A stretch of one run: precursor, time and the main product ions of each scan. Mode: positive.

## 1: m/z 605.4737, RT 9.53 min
strong (>30%): 605.4730
medium (5-30%): 307.2241 321.2389
weak (<5%): 308.2261 309.2264 322.2378 337.1042 365.1348 565.3472 603.4194

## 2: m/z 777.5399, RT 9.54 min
strong (>30%): 117.0885 157.1194 175.1285 233.1685 291.2204 337.1022 465.3665
medium (5-30%): 176.1320 349.2651 505.3334

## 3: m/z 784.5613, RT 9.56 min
strong (>30%): 115.0700 117.0855 157.1146 175.1295 233.1709 273.1840 291.2129 389.2491 447.2908 784.5551

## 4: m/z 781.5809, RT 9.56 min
strong (>30%): 117.0875 157.1185 175.1292 233.1704 291.2178 337.1008 465.3606 563.3796
medium (5-30%): 273.1875 505.3331

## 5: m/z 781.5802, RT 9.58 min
strong (>30%): 117.0861 157.1207 175.1294 215.1412 233.1721 291.2155 447.2873
medium (5-30%): 186.1191 563.3792 621.4192

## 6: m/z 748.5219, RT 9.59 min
strong (>30%): 117.0855 157.1185 175.1297 233.1703
medium (5-30%): 89.0540 115.0685 133.0795 173.1165 176.1309 235.1571

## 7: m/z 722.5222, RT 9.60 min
strong (>30%): 115.0705 117.0849 157.1174 175.1302 215.1564 233.1725 505.3275
medium (5-30%): 235.1574 291.2137 447.2964

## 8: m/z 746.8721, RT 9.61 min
strong (>30%): 117.0866 133.0809 175.1286 233.1734
medium (5-30%): 87.0384 99.0771 115.0758 291.2109 349.2544 504.3510

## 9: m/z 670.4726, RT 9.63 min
strong (>30%): 117.0873 157.1194 175.1300 233.1714 447.2867
medium (5-30%): 99.0754 177.1066 186.1190 283.1745 349.1784

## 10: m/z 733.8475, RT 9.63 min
strong (>30%): 117.0878 175.1304 233.1747
medium (5-30%): 99.0751 108.0793 115.0712 133.0818 157.1178 176.1326 291.2125

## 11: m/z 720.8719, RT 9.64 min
strong (>30%): 117.0861 157.1203 175.1288 233.1768 291.2114
medium (5-30%): 191.1255 389.2531 505.3294 563.3785 621.4232

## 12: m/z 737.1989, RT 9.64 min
strong (>30%): 117.0878 133.0821 157.1194 175.1281 233.1725
medium (5-30%): 99.0754 159.1317 563.3798 599.4329 621.4229

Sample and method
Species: Mus musculus
Acquired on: maXis
Preparation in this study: Feces extracted overnight in 70:30 methanol-water, homogenized; C18 HPLC or UPLC with water-acetonitrile 0.1% formic acid gradient; Bruker maXis qTOF, positive-ion data-dependent MS/MS.
Strain: C57BL/6NHsd
Material: feces
Dataset: Letrozole Treated Mice Fecal Metabolome
Repository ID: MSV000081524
